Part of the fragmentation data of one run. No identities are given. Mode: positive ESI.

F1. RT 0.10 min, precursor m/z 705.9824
518.0043 8
582.0131 5
602.0219 30
622.0299 8
644.0098 100
645.0100 19
685.9620 9
705.9819 59

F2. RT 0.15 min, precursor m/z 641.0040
518.0155 17
602.0232 100

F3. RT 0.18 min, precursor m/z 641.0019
602.0217 100
603.0301 14

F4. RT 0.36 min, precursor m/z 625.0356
393.9700 2
455.9877 2
475.9946 2
477.9902 4
540.0064 11
558.0168 3
622.0289 100
623.0320 19

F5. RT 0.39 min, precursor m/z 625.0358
393.9699 2
455.9874 2
475.9940 3
477.9891 4
540.0060 11
558.0164 4
622.0286 100
623.0314 19

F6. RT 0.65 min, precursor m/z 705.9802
582.0229 5
602.0191 20
622.0239 5
644.0107 100
645.0092 12
685.9767 6
705.9843 40

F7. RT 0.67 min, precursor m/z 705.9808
84.9599 6
540.0104 4
582.0093 4
602.0199 24
603.0272 6
622.0187 8
644.0099 100
645.0164 17
646.0239 4
685.9777 7
686.9770 4
705.9788 41

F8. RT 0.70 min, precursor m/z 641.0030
518.0046 12
602.0226 100
603.0280 15

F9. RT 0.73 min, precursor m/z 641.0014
582.0262 18
602.0232 100
603.0277 19

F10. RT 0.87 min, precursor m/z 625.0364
393.9706 2
475.9935 2
477.9901 4
540.0065 11
558.0169 4
622.0289 100
623.0320 19

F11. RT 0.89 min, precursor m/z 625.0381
393.9705 2
475.9937 2
477.9897 4
540.0067 11
558.0164 4
622.0290 100
623.0316 19

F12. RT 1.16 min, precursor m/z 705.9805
84.9611 3
582.0203 5
602.0197 20
622.0258 10
644.0106 100
645.0165 14
685.9860 4
705.9799 33

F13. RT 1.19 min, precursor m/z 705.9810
582.0174 6
602.0216 27
603.0166 5
622.0309 11
644.0099 100
645.0147 22
685.9689 12
705.9753 43

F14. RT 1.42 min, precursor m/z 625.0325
393.9717 2
455.9882 2
475.9948 2
477.9893 4
540.0066 11
558.0171 4
622.0291 100
623.0316 18

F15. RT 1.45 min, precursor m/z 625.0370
393.9710 2
455.9874 2
475.9937 3
477.9893 4
540.0062 12
558.0162 4
622.0287 100
623.0309 19

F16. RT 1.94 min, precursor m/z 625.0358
393.9709 2
455.9877 2
475.9941 3
477.9900 4
540.0065 11
558.0170 4
622.0292 100
623.0325 18

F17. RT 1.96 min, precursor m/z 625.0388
393.9709 2
455.9880 2
475.9936 2
477.9899 4
540.0063 11
558.0171 4
622.0287 100
623.0318 19

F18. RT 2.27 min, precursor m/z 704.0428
602.0298 19
622.0225 11
644.0104 100
645.0115 9
685.9716 4

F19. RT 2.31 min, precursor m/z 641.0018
436.0052 17
602.0208 100
603.0357 23

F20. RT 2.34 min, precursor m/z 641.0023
582.0253 16
602.0278 100
603.0229 26
617.9745 14
637.9732 11

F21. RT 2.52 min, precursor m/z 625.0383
393.9709 3
455.9872 2
475.9944 2
477.9899 4
540.0065 11
558.0172 4
622.0289 100
623.0316 19

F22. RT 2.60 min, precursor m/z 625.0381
393.9716 3
455.9870 2
475.9940 2
477.9900 5
540.0060 12
558.0168 4
622.0286 100
623.0319 19

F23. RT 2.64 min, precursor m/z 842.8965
86.0985 11
129.1040 10
141.1035 9
169.0972 7
169.1358 6
183.1490 21
197.1296 6
211.1430 42
254.1913 7
268.1699 8
312.1566 7
324.2297 9
326.1698 51
327.1739 13
439.2556 40
440.2546 9
502.1613 41
503.1679 8
504.1610 8
523.2911 5
549.2676 6
616.3431 8
631.2018 6
745.3834 11
786.3622 12
786.8500 18
787.3555 11
842.8973 100

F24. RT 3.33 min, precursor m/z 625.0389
393.9711 2
455.9877 2
475.9939 3
477.9894 5
540.0061 12
558.0171 4
622.0288 100
623.0315 19

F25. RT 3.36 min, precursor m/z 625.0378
393.9708 2
455.9868 2
475.9943 2
477.9900 4
540.0065 11
558.0172 4
622.0286 100
623.0313 18

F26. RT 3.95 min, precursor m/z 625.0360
393.9710 3
455.9867 2
475.9932 3
477.9901 4
540.0060 12
558.0159 4
622.0288 100
623.0317 18

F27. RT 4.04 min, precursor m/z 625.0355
393.9708 2
475.9938 2
477.9893 5
540.0061 11
558.0173 4
622.0290 100
623.0316 19

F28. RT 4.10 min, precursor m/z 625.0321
393.9708 2
455.9868 2
475.9935 2
477.9897 5
540.0062 11
558.0167 4
622.0288 100
623.0314 18

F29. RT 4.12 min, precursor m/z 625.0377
393.9713 2
455.9883 2
475.9935 2
477.9898 4
540.0062 12
558.0172 4
622.0284 100
623.0315 19

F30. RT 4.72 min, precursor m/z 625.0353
393.9705 2
455.9880 2
475.9941 2
477.9895 4
540.0065 11
558.0159 4
622.0287 100
623.0316 18

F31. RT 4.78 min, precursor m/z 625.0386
393.9715 3
455.9870 2
475.9948 3
477.9905 4
540.0062 12
558.0167 4
622.0284 100
623.0312 18

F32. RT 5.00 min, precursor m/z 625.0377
393.9716 2
455.9872 2
475.9936 2
477.9905 4
540.0065 12
558.0171 4
622.0289 100
623.0319 18

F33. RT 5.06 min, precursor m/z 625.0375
393.9717 2
455.9882 2
475.9937 2
477.9891 5
540.0061 11
558.0170 3
622.0288 100
623.0314 19

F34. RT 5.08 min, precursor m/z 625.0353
393.9719 2
455.9883 2
475.9952 2
477.9890 4
540.0057 11
558.0172 4
622.0288 100
623.0312 19

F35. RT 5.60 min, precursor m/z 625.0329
393.9712 2
455.9874 2
475.9941 2
477.9892 4
540.0060 12
558.0162 3
622.0287 100
623.0318 18

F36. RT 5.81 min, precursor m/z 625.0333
393.9709 3
475.9942 3
477.9911 4
540.0064 11
558.0166 4
622.0289 100
623.0324 18

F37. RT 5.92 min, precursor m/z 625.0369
393.9719 3
455.9875 2
475.9951 2
477.9900 5
540.0066 12
558.0173 4
622.0290 100
623.0323 18

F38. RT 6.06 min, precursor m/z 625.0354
393.9708 2
475.9943 2
477.9904 4
540.0063 11
558.0163 4
622.0292 100
623.0320 18

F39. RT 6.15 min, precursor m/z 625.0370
393.9708 2
455.9873 2
475.9947 2
477.9896 4
540.0065 11
558.0168 4
622.0288 100
623.0316 18

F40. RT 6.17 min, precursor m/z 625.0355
393.9700 2
455.9878 2
475.9938 3
477.9895 4
540.0060 11
558.0159 4
622.0286 100
623.0317 18

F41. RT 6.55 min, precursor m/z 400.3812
115.9646 28
116.9720 11
117.9606 20
119.9574 6
131.9744 7
133.9738 6
154.9665 5
159.9718 6
242.1453 6
278.9645 5
283.2670 6
285.9771 4
311.2946 100
312.2966 17
313.3011 6
336.9495 5
350.7749 5
373.9623 6
400.3800 14

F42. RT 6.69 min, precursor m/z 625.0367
393.9707 2
455.9875 2
475.9937 2
477.9894 4
540.0064 11
558.0167 3
622.0289 100
623.0319 18

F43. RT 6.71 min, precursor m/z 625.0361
393.9709 3
455.9881 2
475.9944 3
477.9899 4
540.0064 11
558.0166 4
622.0289 100
623.0317 18

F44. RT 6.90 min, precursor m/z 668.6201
121.0146 11
137.0076 15
153.0024 18
155.0215 8
171.0130 11
283.2643 89
284.2656 10
311.2930 100
312.2990 18
373.2966 7
391.3122 15
392.3088 5
622.0272 7
643.5923 9
644.5897 11
665.5737 5
668.6224 32

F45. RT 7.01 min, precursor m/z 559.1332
242.8520 3
557.3801 3
559.1295 100

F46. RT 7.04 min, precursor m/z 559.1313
184.8884 2
208.0356 2
223.0646 4
225.0648 2
300.0611 2
356.0676 3
357.0633 2
559.1306 100

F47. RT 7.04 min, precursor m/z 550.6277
117.9594 1
164.9180 1
223.0644 4
225.0424 4
281.0527 2
285.0126 2
298.3497 3
299.0634 2
355.0694 3
356.0650 1
550.6290 100

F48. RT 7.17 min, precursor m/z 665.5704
80.9465 5
121.0130 25
136.0604 16
137.0081 41
137.0672 5
153.0032 28
155.0188 5
171.0139 22
172.0166 6
229.0028 5
283.2657 84
284.2635 5
311.2932 100
312.2974 14
373.2846 5
391.3015 25
392.3081 9
622.0281 7
625.5709 6
643.5923 18
644.5917 10
645.5899 5

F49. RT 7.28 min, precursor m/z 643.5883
121.0136 97
122.0139 14
137.0082 59
138.0100 11
139.0238 12
153.0035 77
154.0051 13
155.0002 11
155.0203 22
171.0146 97
172.0150 12
184.8925 6
283.2607 10
311.2983 7
373.2949 35
389.2910 6
391.3075 100
392.3080 47
393.3068 14
407.2986 6
625.5749 10
627.5883 6
643.5875 82

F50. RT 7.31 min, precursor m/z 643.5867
121.0139 72
122.0153 9
122.9940 6
137.0085 100
138.0112 5
139.0084 9
153.0045 64
155.0196 37
171.0142 72
172.0190 13
184.8903 5
283.2621 10
373.2936 20
374.3025 9
389.2972 9
391.3059 90
392.3080 26
393.3101 6
407.3000 10
625.5844 21
626.5759 7
641.4766 10
643.5862 77

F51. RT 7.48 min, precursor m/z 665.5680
121.0146 48
122.9920 7
136.0615 34
137.0096 49
138.0101 7
138.9873 7
153.0031 25
154.0023 6
155.0184 12
171.0141 23
172.0165 7
184.8870 5
283.2648 89
284.2658 11
311.2943 100
312.3018 19
373.2953 17
374.2983 8
391.3051 64
392.3026 20
643.5891 36
644.5917 25
662.5013 7
663.4587 8
665.5703 24

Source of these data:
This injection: blank or medium control
